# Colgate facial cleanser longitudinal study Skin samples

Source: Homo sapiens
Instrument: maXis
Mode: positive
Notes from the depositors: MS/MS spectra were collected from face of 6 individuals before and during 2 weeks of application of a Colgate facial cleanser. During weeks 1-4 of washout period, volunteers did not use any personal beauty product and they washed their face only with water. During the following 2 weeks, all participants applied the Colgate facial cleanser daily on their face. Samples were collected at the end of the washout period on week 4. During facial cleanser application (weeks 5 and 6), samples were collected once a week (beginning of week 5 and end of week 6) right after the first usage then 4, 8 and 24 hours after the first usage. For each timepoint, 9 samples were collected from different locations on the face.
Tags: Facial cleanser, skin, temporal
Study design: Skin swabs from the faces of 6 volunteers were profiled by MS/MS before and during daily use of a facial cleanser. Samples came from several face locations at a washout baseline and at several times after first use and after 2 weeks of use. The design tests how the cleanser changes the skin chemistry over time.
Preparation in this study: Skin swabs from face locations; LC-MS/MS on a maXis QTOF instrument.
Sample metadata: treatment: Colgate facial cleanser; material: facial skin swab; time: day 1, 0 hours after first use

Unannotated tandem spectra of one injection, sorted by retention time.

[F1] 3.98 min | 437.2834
121.094 = 4
124.042 = 5
125.092 = 5
129.059 = 5
134.100 = 6
153.106 = 4
159.079 = 4
161.123 = 4
165.056 = 6
177.113 = 5
190.079 = 5
193.075 = 6
199.127 = 7
209.108 = 4
214.129 = 5
221.110 = 4
222.130 = 4
229.132 = 3
230.154 = 5
249.147 = 4
262.144 = 4
264.130 = 4
265.106 = 4
314.114 = 4
317.212 = 5
347.161 = 6
349.149 = 4
363.238 = 6
365.218 = 4
376.117 = 5
412.202 = 4
417.251 = 4
419.221 = 6
419.287 = 4
435.251 = 24
437.289 = 100

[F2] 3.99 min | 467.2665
85.058 = 27
121.044 = 26
123.040 = 19
165.089 = 30
181.085 = 23
195.140 = 22
203.116 = 17
205.096 = 21
208.121 = 18
213.126 = 28
215.113 = 21
226.138 = 28
230.145 = 23
233.114 = 29
249.095 = 17
251.127 = 77
252.125 = 28
265.125 = 18
269.187 = 18
287.111 = 23
287.136 = 18
297.201 = 17
322.089 = 18
339.119 = 18
351.182 = 41
373.177 = 31
378.246 = 19
431.230 = 30
433.282 = 27
446.216 = 24
448.226 = 21
448.280 = 22
449.246 = 18
450.274 = 18
465.233 = 100
465.279 = 67

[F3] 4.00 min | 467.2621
108.054 = 10
112.122 = 10
121.105 = 9
161.045 = 9
166.132 = 14
210.141 = 11
221.159 = 14
222.153 = 12
223.085 = 12
224.130 = 9
244.185 = 11
251.115 = 18
251.135 = 33
264.130 = 20
285.106 = 11
285.914 = 10
291.156 = 18
293.136 = 20
309.145 = 10
309.171 = 13
328.211 = 12
334.256 = 11
349.145 = 11
384.098 = 10
409.285 = 13
424.280 = 10
431.221 = 13
433.271 = 10
447.244 = 10
448.243 = 11
449.272 = 10
452.316 = 13
458.238 = 11
465.235 = 44
465.312 = 9
467.262 = 100

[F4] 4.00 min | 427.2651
91.045 = 47
101.057 = 37
108.084 = 43
125.090 = 50
133.103 = 47
143.103 = 52
160.992 = 63
162.068 = 45
173.092 = 40
201.086 = 39
208.080 = 48
209.147 = 47
221.109 = 45
225.162 = 42
228.149 = 52
237.058 = 41
241.097 = 37
246.047 = 42
277.065 = 51
295.231 = 45
310.137 = 40
321.081 = 37
321.122 = 35
332.170 = 44
345.236 = 35
369.174 = 45
376.216 = 43
385.680 = 47
393.165 = 39
393.266 = 40
408.286 = 47
409.239 = 40
411.225 = 36
425.129 = 37
425.209 = 100
425.249 = 46

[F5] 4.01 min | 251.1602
102.084 = 20
165.074 = 17
169.123 = 24
188.141 = 16
189.125 = 21
235.080 = 15
237.072 = 9
251.157 = 100

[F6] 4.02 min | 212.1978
95.085 = 3
106.035 = 2
133.104 = 3
149.057 = 14
153.084 = 3
154.099 = 4
155.132 = 2
165.116 = 2
170.115 = 3
175.139 = 2
193.118 = 3
193.159 = 6
195.121 = 2
195.153 = 2
212.199 = 100

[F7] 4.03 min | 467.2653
95.045 = 28
108.099 = 28
122.085 = 23
123.030 = 21
131.088 = 31
133.079 = 29
137.082 = 24
139.074 = 21
151.105 = 25
177.139 = 20
188.052 = 23
224.077 = 21
233.123 = 28
236.045 = 25
251.141 = 100
253.138 = 22
260.110 = 49
261.097 = 40
293.149 = 39
323.190 = 23
325.210 = 21
351.188 = 26
352.215 = 22
356.174 = 23
393.259 = 32
410.149 = 23
413.229 = 35
422.277 = 26
431.240 = 21
447.235 = 29
447.279 = 24
449.250 = 26
449.286 = 54
465.214 = 63
465.276 = 43
465.297 = 51

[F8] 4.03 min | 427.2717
89.056 = 52
95.081 = 34
99.042 = 41
103.075 = 38
109.064 = 34
115.074 = 57
122.102 = 46
133.082 = 45
149.046 = 51
153.087 = 52
161.095 = 44
167.104 = 89
193.159 = 61
207.137 = 40
211.148 = 37
212.118 = 47
213.109 = 34
215.127 = 51
239.143 = 42
243.109 = 35
260.093 = 40
261.117 = 51
273.149 = 40
275.141 = 100
277.220 = 35
295.188 = 38
311.056 = 50
327.191 = 35
329.220 = 41
377.234 = 54
384.122 = 39
398.108 = 44
409.288 = 53
410.238 = 58
425.172 = 43
425.240 = 52

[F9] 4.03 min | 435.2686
119.087 = 7
125.084 = 6
155.085 = 6
157.095 = 6
177.046 = 5
178.099 = 6
181.030 = 5
187.103 = 5
191.055 = 7
199.121 = 5
211.137 = 5
216.015 = 9
221.057 = 6
223.086 = 6
234.059 = 5
239.175 = 7
262.114 = 6
264.109 = 6
273.112 = 5
283.145 = 5
288.146 = 5
302.049 = 5
317.193 = 5
319.160 = 8
335.198 = 8
337.107 = 8
345.186 = 7
371.224 = 9
390.117 = 6
415.211 = 5
416.256 = 6
417.245 = 6
417.263 = 8
419.292 = 16
433.228 = 18
435.263 = 100

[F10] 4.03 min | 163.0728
95.071 = 3
105.036 = 56
106.033 = 2
123.047 = 4
131.054 = 5
163.076 = 100

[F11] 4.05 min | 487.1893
95.084 = 25
131.079 = 13
139.054 = 20
143.054 = 14
191.057 = 21
191.090 = 24
193.077 = 37
209.139 = 15
211.096 = 21
221.107 = 14
223.145 = 24
225.052 = 19
229.137 = 17
248.083 = 13
261.109 = 43
269.079 = 19
279.151 = 17
291.052 = 17
294.095 = 18
300.166 = 17
325.144 = 80
326.146 = 40
327.198 = 15
340.147 = 14
350.117 = 16
351.184 = 19
377.239 = 17
386.139 = 14
434.299 = 17
443.103 = 21
455.267 = 16
468.281 = 15
469.219 = 17
469.329 = 22
484.255 = 25
485.246 = 100

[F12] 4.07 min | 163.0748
93.031 = 14
105.030 = 17
131.052 = 19
163.073 = 100

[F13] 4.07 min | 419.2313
111.078 = 26
137.064 = 33
139.066 = 47
167.063 = 52
167.088 = 30
168.075 = 35
178.056 = 31
181.047 = 41
181.069 = 27
186.155 = 33
189.098 = 38
191.066 = 72
205.078 = 32
213.103 = 36
213.136 = 42
227.134 = 72
231.119 = 100
233.152 = 28
234.066 = 30
245.146 = 74
261.109 = 50
271.061 = 32
273.068 = 27
277.181 = 29
301.170 = 26
303.108 = 31
305.143 = 26
325.182 = 27
367.100 = 28
383.215 = 61
399.173 = 29
401.203 = 82
402.244 = 38
417.191 = 45
417.284 = 26
419.232 = 78

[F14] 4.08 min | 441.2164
125.049 = 52
133.065 = 60
141.034 = 66
161.067 = 50
165.108 = 60
175.100 = 52
180.975 = 65
189.124 = 48
193.060 = 51
195.100 = 65
201.108 = 69
209.082 = 55
211.079 = 51
227.131 = 48
231.110 = 51
245.098 = 61
257.079 = 60
291.214 = 50
309.159 = 72
311.143 = 54
314.179 = 47
315.128 = 51
326.132 = 63
334.081 = 47
337.110 = 51
341.207 = 63
355.161 = 45
368.246 = 64
383.220 = 100
389.267 = 84
409.253 = 63
423.206 = 51
423.240 = 76
439.178 = 61
439.240 = 92
439.287 = 61

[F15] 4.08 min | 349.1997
103.045 = 5
129.056 = 5
151.120 = 6
161.124 = 5
167.059 = 5
167.108 = 4
175.115 = 4
182.050 = 6
183.095 = 3
186.974 = 2
189.097 = 9
189.125 = 5
190.123 = 6
192.179 = 5
227.185 = 5
231.144 = 6
232.134 = 4
233.110 = 3
235.184 = 4
243.082 = 7
251.117 = 6
251.160 = 4
259.110 = 3
265.128 = 6
269.174 = 4
308.089 = 4
308.184 = 3
313.162 = 3
330.172 = 5
331.188 = 7
333.223 = 13
346.354 = 3
347.160 = 6
347.211 = 6
347.256 = 3
349.196 = 100

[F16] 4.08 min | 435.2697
95.079 = 26
109.060 = 41
111.077 = 33
133.077 = 28
153.131 = 33
179.033 = 35
179.064 = 39
184.100 = 26
209.070 = 59
221.140 = 28
229.154 = 31
247.103 = 27
249.100 = 35
249.132 = 30
253.104 = 27
259.097 = 27
261.138 = 26
276.146 = 38
295.184 = 37
296.228 = 32
317.132 = 33
317.161 = 47
319.146 = 28
319.190 = 33
320.154 = 38
321.146 = 33
325.170 = 33
335.175 = 71
337.165 = 34
381.208 = 27
397.305 = 27
401.239 = 51
401.288 = 26
417.257 = 42
433.237 = 100
433.313 = 47

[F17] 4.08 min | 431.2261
97.099 = 25
143.091 = 24
163.087 = 29
173.092 = 28
173.134 = 25
177.103 = 25
187.090 = 33
189.111 = 32
209.128 = 24
227.126 = 100
228.130 = 32
243.116 = 32
245.132 = 66
251.156 = 25
261.104 = 32
267.201 = 23
292.141 = 25
293.168 = 33
318.237 = 37
345.186 = 26
350.128 = 32
359.224 = 27
363.233 = 25
377.251 = 35
388.274 = 24
393.194 = 29
395.216 = 25
396.285 = 32
406.219 = 25
411.241 = 46
413.229 = 50
414.196 = 25
414.263 = 23
429.104 = 26
429.225 = 48
431.222 = 62

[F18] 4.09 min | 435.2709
98.976 = 5
104.075 = 4
188.046 = 5
191.100 = 5
192.068 = 3
208.085 = 5
209.088 = 3
223.114 = 4
226.117 = 5
227.114 = 4
233.080 = 3
233.106 = 3
233.233 = 3
245.133 = 3
269.106 = 7
275.136 = 4
308.102 = 4
319.144 = 4
326.111 = 4
327.218 = 3
335.186 = 6
343.124 = 5
350.147 = 3
378.201 = 4
378.251 = 4
387.228 = 3
401.293 = 3
415.249 = 3
415.277 = 4
417.275 = 4
418.297 = 4
419.187 = 4
419.218 = 6
433.206 = 14
433.272 = 8
435.275 = 100

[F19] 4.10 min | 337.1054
123.085 = 7
125.166 = 3
151.112 = 7
176.081 = 11
189.113 = 15
215.094 = 4
215.128 = 11
219.124 = 14
222.080 = 8
224.993 = 6
225.128 = 6
227.806 = 3
253.025 = 9
281.227 = 8
289.199 = 3
291.179 = 4
296.026 = 7
303.148 = 9
303.185 = 7
307.113 = 7
308.894 = 5
310.084 = 6
315.121 = 9
317.198 = 6
319.170 = 9
319.220 = 5
320.143 = 8
333.414 = 7
335.177 = 7
335.218 = 10
335.251 = 12
337.109 = 100

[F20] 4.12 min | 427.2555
95.053 = 43
95.089 = 50
97.062 = 46
113.069 = 41
117.094 = 46
128.108 = 41
162.133 = 62
167.046 = 47
171.123 = 73
179.112 = 47
181.077 = 75
183.095 = 57
209.054 = 51
209.077 = 48
209.137 = 41
211.082 = 100
212.132 = 44
217.131 = 50
224.108 = 58
233.173 = 79
240.135 = 44
249.201 = 45
267.131 = 48
285.192 = 81
313.189 = 87
315.164 = 56
357.193 = 53
366.164 = 57
379.279 = 54
391.078 = 48
391.210 = 42
407.237 = 56
410.185 = 61
414.255 = 77
425.228 = 44
425.284 = 100

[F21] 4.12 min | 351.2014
127.034 = 18
137.073 = 18
148.086 = 16
159.072 = 17
165.122 = 21
177.067 = 21
181.041 = 15
185.135 = 16
196.151 = 15
205.165 = 12
206.157 = 12
215.181 = 8
222.113 = 14
238.209 = 10
247.161 = 14
251.188 = 11
253.180 = 19
265.113 = 13
267.124 = 17
267.175 = 14
272.175 = 26
288.203 = 17
292.155 = 15
297.161 = 12
306.219 = 11
307.177 = 21
308.162 = 12
315.104 = 13
327.176 = 13
333.210 = 15
334.246 = 8
349.196 = 100
349.321 = 12

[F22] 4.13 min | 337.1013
89.059 = 21
95.048 = 15
99.037 = 34
99.083 = 15
107.093 = 15
135.119 = 18
146.062 = 16
168.065 = 14
203.122 = 18
205.154 = 22
207.133 = 14
226.072 = 3
240.087 = 19
249.166 = 16
260.150 = 11
266.115 = 15
285.178 = 21
293.177 = 15
297.110 = 13
298.957 = 23
303.144 = 14
319.190 = 27
319.278 = 10
321.165 = 11
335.207 = 100

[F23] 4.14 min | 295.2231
91.050 = 8
99.090 = 11
105.033 = 6
105.072 = 26
110.054 = 6
111.083 = 10
113.092 = 8
119.081 = 12
135.113 = 6
135.137 = 7
139.122 = 10
149.124 = 7
151.113 = 31
159.121 = 8
161.094 = 7
163.113 = 7
171.105 = 11
172.108 = 7
175.024 = 7
179.140 = 6
185.124 = 8
189.119 = 8
190.107 = 8
205.099 = 7
225.194 = 9
237.145 = 7
243.191 = 9
249.225 = 11
251.229 = 6
267.226 = 10
277.171 = 8
277.218 = 100
278.210 = 11
278.230 = 14
281.151 = 7
295.221 = 69

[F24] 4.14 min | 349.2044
133.101 = 44
143.066 = 32
149.118 = 59
151.105 = 25
159.079 = 29
159.115 = 47
173.115 = 100
174.111 = 32
189.118 = 60
190.092 = 28
194.016 = 26
195.131 = 38
196.129 = 39
205.117 = 23
213.152 = 49
214.139 = 34
229.064 = 34
233.100 = 32
233.121 = 34
239.084 = 30
248.149 = 28
269.110 = 62
277.138 = 25
277.221 = 47
285.090 = 28
287.114 = 35
291.143 = 46
294.219 = 43
295.230 = 69
296.230 = 28
297.230 = 25
315.231 = 31
316.180 = 37
331.183 = 27
333.237 = 29
347.157 = 45

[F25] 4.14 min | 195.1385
81.073 = 31
91.050 = 25
92.055 = 23
93.069 = 71
95.046 = 30
99.079 = 14
105.075 = 40
107.079 = 21
108.080 = 29
111.078 = 30
113.051 = 26
117.062 = 23
121.059 = 28
121.104 = 35
133.100 = 44
134.105 = 27
144.060 = 33
149.129 = 100
159.113 = 74
160.112 = 30
168.144 = 16
177.124 = 18
186.056 = 22

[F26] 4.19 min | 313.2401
91.051 = 13
105.035 = 25
109.099 = 56
121.100 = 17
123.109 = 20
125.090 = 42
131.070 = 15
135.040 = 18
139.095 = 13
147.123 = 16
149.060 = 18
161.088 = 18
165.095 = 15
167.083 = 19
173.119 = 14
174.130 = 15
175.099 = 19
175.164 = 16
183.104 = 19
183.139 = 18
185.111 = 27
189.109 = 23
193.154 = 14
203.121 = 16
208.116 = 19
213.148 = 43
229.070 = 12
231.120 = 17
236.166 = 16
264.150 = 14
276.209 = 20
277.213 = 100
295.122 = 19
295.152 = 27
295.224 = 90
311.187 = 20

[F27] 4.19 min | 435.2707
86.071 = 44
97.102 = 32
117.071 = 25
123.086 = 28
153.059 = 58
165.055 = 26
165.101 = 41
168.084 = 26
181.068 = 26
184.078 = 36
185.141 = 39
193.069 = 24
201.115 = 27
215.113 = 34
228.112 = 33
263.179 = 24
265.146 = 32
289.172 = 30
291.193 = 26
291.215 = 27
294.111 = 34
294.143 = 40
295.153 = 25
305.159 = 38
313.218 = 25
321.145 = 25
374.277 = 26
377.228 = 39
378.252 = 53
399.200 = 27
417.254 = 54
417.320 = 25
418.236 = 28
418.279 = 24
433.214 = 30
433.279 = 100

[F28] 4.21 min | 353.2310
99.044 = 17
109.057 = 24
111.046 = 15
121.099 = 31
129.047 = 39
137.092 = 24
163.133 = 26
164.149 = 10
178.085 = 21
182.103 = 27
191.117 = 21
195.140 = 15
197.998 = 16
201.118 = 22
201.138 = 37
211.102 = 24
234.125 = 18
247.132 = 17
251.124 = 14
259.158 = 14
261.143 = 29
263.089 = 34
267.143 = 19
306.204 = 36
321.109 = 22
325.211 = 31
327.139 = 20
334.176 = 18
336.190 = 10
347.170 = 13
351.122 = 17
351.170 = 27
351.212 = 100

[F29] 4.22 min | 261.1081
183.136 = 9
201.053 = 14
203.181 = 12
214.249 = 15
239.102 = 19
261.106 = 100

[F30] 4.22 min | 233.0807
91.047 = 34
117.066 = 100
155.073 = 66
156.090 = 54
178.087 = 29
183.074 = 85
199.135 = 70
220.078 = 32
